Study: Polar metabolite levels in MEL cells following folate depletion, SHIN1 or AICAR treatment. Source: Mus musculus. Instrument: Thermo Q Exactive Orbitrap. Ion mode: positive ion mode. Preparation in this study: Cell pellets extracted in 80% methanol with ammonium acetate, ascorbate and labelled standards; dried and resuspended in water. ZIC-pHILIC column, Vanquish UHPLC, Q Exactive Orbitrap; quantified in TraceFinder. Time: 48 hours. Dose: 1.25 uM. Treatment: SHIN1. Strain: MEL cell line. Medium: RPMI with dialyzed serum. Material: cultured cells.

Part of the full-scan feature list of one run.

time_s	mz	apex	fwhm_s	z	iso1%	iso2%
428	142.035	3.7e5	33	-	-	-
428	271.128	3.0e5	14	-	-	-
428	286.661	2.4e5	8	-	-	-
428	214.635	2.4e5	12	-	-	-
429	335.107	3.6e5	22	-	-	-
430	129.139	4.3e5	34	-	-	-
430	147.169	3.7e5	29	-	-	-
430	231.145	3.2e5	16	-	-	-
430	175.108	2.3e5	12	-	-	-
432	168.069	1.6e6	27	-	-	-
432	181.029	6.9e5	22	-	-	-
432	140.002	5.3e5	23	-	-	-
432	124.025	5.1e5	38	-	-	-
432	183.029	4.6e5	11	-	-	-
432	167.049	4.3e5	16	-	-	-
432	158.165	4.2e5	50	-	-	-
432	430.082	2.6e5	7	-	-	-
432	207.098	2.3e5	21	-	-	-
433	446.135	4.4e5	7	1	19	-
435	331.064	1.9e6	7	1	10	-
435	284.077	1.8e6	8	-	-	-
435	205.119	1.5e6	11	1	10	-
435	310.114	1.3e6	9	1	8	14
435	239.106	1.3e6	11	-	-	-
435	293.075	9.5e5	8	-	-	-
435	248.113	8.3e5	14	-	-	-
435	291.071	5.6e5	12	1	10	-
435	371.193	5.5e5	7	1	21	-
435	354.170	4.5e5	5	-	-	-
435	367.198	3.3e5	8	-	-	-
435	257.149	3.2e5	17	-	-	-
435	275.124	3.0e5	10	-	-	-
435	103.039	2.4e5	14	-	-	-
436	327.167	3.6e5	6	-	-	-
436	359.059	2.9e5	6	-	-	-
436	428.141	2.6e5	9	-	-	-
436	411.125	2.5e5	7	-	-	-
436	262.056	2.4e5	10	-	-	-
437	352.124	2.0e6	8	1	14	-
437	72.081	2.0e6	14	-	-	-
437	143.034	1.8e6	11	-	-	-
437	214.083	1.8e6	9	-	-	-
437	193.083	1.3e6	7	-	-	-
437	261.072	1.2e6	18	1	9	-
437	261.145	1.1e6	7	1	12	-
437	289.103	1.1e6	8	1	13	-
437	234.061	1.0e6	11	-	-	-
437	139.050	8.9e5	11	-	-	-
437	319.114	7.8e5	9	1	6	-
437	305.098	7.7e5	8	-	-	-
437	333.093	7.0e5	8	1	5	-
437	316.103	6.8e5	8	-	-	-
437	424.146	6.7e5	10	1	15	-
437	252.072	6.7e5	9	-	-	-
437	334.114	6.6e5	8	-	-	-
437	123.097	6.6e5	14	-	-	-
437	374.106	6.4e5	7	-	-	-
437	233.077	5.9e5	11	-	-	-
437	170.093	5.9e5	11	-	-	-
437	268.103	5.8e5	9	1	14	-
437	134.045	5.8e5	11	-	-	-
437	297.093	5.6e5	6	-	-	-
437	324.093	5.6e5	9	-	-	-
437	222.061	5.5e5	7	-	-	-
437	213.087	5.5e5	18	-	-	-
437	301.128	5.2e5	5	-	-	-
437	295.114	5.0e5	6	-	-	-
437	277.103	5.0e5	8	-	-	-
437	202.035	4.8e5	9	-	-	-
437	172.024	4.8e5	9	-	-	-
437	296.098	4.7e5	6	-	-	-
437	346.077	4.7e5	9	-	-	-
437	245.077	4.6e5	16	-	-	-
437	298.114	4.5e5	6	-	-	-
437	304.066	4.4e5	8	-	-	-
437	367.135	4.1e5	8	-	-	-
437	259.093	4.0e5	21	-	-	-
437	219.061	3.9e5	9	-	-	-
437	424.109	3.9e5	7	-	-	-
437	291.083	3.8e5	13	-	-	-
437	276.072	3.8e5	11	-	-	-
437	315.082	3.7e5	9	-	-	-
437	214.071	3.7e5	14	-	-	-
437	304.150	3.7e5	8	-	-	-
437	288.071	3.6e5	8	-	-	-
437	243.098	3.5e5	16	-	-	-
437	338.108	3.5e5	8	-	-	-
437	245.114	3.5e5	9	-	-	-
437	109.040	3.5e5	9	-	-	-
437	194.049	3.3e5	14	-	-	-
437	203.067	3.0e5	7	-	-	-
437	488.145	3.0e5	8	-	-	-
437	308.098	3.0e5	13	-	-	-
437	256.093	2.8e5	11	-	-	-
437	274.054	2.6e5	6	-	-	-
437	292.067	2.6e5	11	-	-	-
437	301.103	2.6e5	11	-	-	-
437	351.103	2.6e5	9	1	16	-
437	345.046	2.5e5	5	-	-	-
437	342.103	2.4e5	7	-	-	-
437	263.104	2.4e5	7	-	-	-
437	292.103	2.3e5	8	-	-	-
437	362.072	2.2e5	9	-	-	-
438	467.188	4.2e5	8	1	30	-
438	286.104	3.9e5	9	-	-	-
438	344.060	3.2e5	8	1	11	51
438	307.077	2.9e5	9	-	-	-
438	302.087	2.7e5	10	-	-	-
438	273.072	2.7e5	10	-	-	-
438	363.104	2.4e5	8	-	-	-
438	375.103	2.4e5	11	-	-	-
438	353.119	2.4e5	10	-	-	-
439	200.017	2.1e6	9	-	-	-
439	187.108	2.0e6	11	-	-	-
439	244.094	1.7e6	9	-	-	-
439	127.050	1.3e6	16	-	-	-
439	171.040	1.3e6	11	-	-	-
439	294.082	9.7e5	10	-	-	-
439	205.082	9.4e5	11	-	-	-
439	117.018	9.1e5	11	-	-	-
439	247.043	8.5e5	9	-	-	-
439	158.045	7.8e5	14	-	-	-
439	116.036	7.7e5	7	-	-	-
439	287.088	7.4e5	8	1	18	-
439	266.087	6.8e5	8	-	-	-
439	283.133	6.7e5	23	-	-	-
439	111.019	6.3e5	9	-	-	-
439	208.082	5.9e5	14	-	-	-
439	206.066	5.7e5	14	-	-	-
439	185.080	5.6e5	9	-	-	-
439	215.067	5.4e5	14	-	-	-
439	220.045	4.9e5	11	-	-	-
439	224.113	4.5e5	11	-	-	-
439	377.156	4.5e5	9	-	-	-
439	170.045	3.6e5	11	-	-	-
439	221.077	3.6e5	16	-	-	-
439	171.029	3.4e5	9	-	-	-
439	321.093	3.2e5	9	-	-	-
439	257.077	3.1e5	10	-	-	-
439	376.135	3.0e5	9	-	-	-
439	345.093	2.8e5	8	-	-	-
439	116.055	2.5e5	14	-	-	-
439	474.124	2.5e5	7	-	-	-
439	191.067	2.5e5	9	-	-	-
439	317.098	2.3e5	9	-	-	-
439	256.045	2.3e5	5	-	-	-
439	147.077	2.3e5	21	-	-	-
439	374.119	2.3e5	9	-	-	-
439	331.114	2.3e5	8	-	-	-
440	293.098	9.3e5	10	-	-	-
441	116.104	1.1e6	14	-	-	-
441	348.104	7.8e5	9	1	20	-
441	116.080	5.6e5	16	-	-	-
441	124.089	4.7e5	16	-	-	-
441	434.129	3.5e5	8	-	-	-
441	282.082	2.4e5	9	-	-	-
443	421.146	7.9e5	8	1	15	-
443	446.141	5.2e5	8	1	23	-
444	331.077	7.7e5	10	1	15	-
444	242.158	7.1e5	18	-	-	-
444	285.072	6.1e5	9	-	-	-
444	328.064	3.6e5	10	-	-	-
444	359.072	3.1e5	14	-	-	-
444	237.148	2.7e5	11	-	-	-
444	276.119	2.5e5	9	-	-	-
444	138.053	2.4e5	18	-	-	-
445	288.119	5.1e5	15	1	4	-
446	337.161	1.0e6	18	1	14	-
446	231.134	8.5e5	14	-	-	-
446	116.063	6.6e5	18	-	-	-
446	121.088	6.4e5	16	-	-	-
446	116.061	4.8e5	16	-	-	-
446	161.056	4.7e5	11	-	-	-
446	390.067	4.7e5	11	1	20	-
446	372.056	3.2e5	10	-	-	-
446	157.097	2.9e5	16	-	-	-
446	221.999	2.6e5	9	-	-	-
446	506.348	2.3e5	15	-	-	-
447	298.128	1.0e6	8	-	-	-
448	194.103	1.9e6	14	-	-	-
448	116.104	1.0e6	11	-	-	-
448	327.159	8.7e5	15	-	-	-
448	354.202	7.0e5	18	1	18	-
448	199.181	3.0e5	55	-	-	-
451	173.056	1.2e6	16	-	-	-
451	116.077	1.2e6	18	-	-	-
451	116.079	5.8e5	21	-	-	-
451	217.119	5.4e5	25	-	-	-
451	134.081	5.0e5	14	-	-	-
451	129.066	3.0e5	11	-	-	-
451	469.167	3.0e5	17	-	-	-
451	83.061	2.6e5	16	-	-	-
453	378.141	1.7e6	10	1	21	-
453	269.075	1.1e6	9	1	7	-
453	202.083	5.1e5	16	-	-	-
453	248.090	3.8e5	16	-	-	-
453	384.154	2.5e5	11	-	-	-
454	366.097	1.1e6	13	1	17	-
455	192.087	1.7e6	18	1	8	-
455	113.035	1.4e6	14	-	-	-
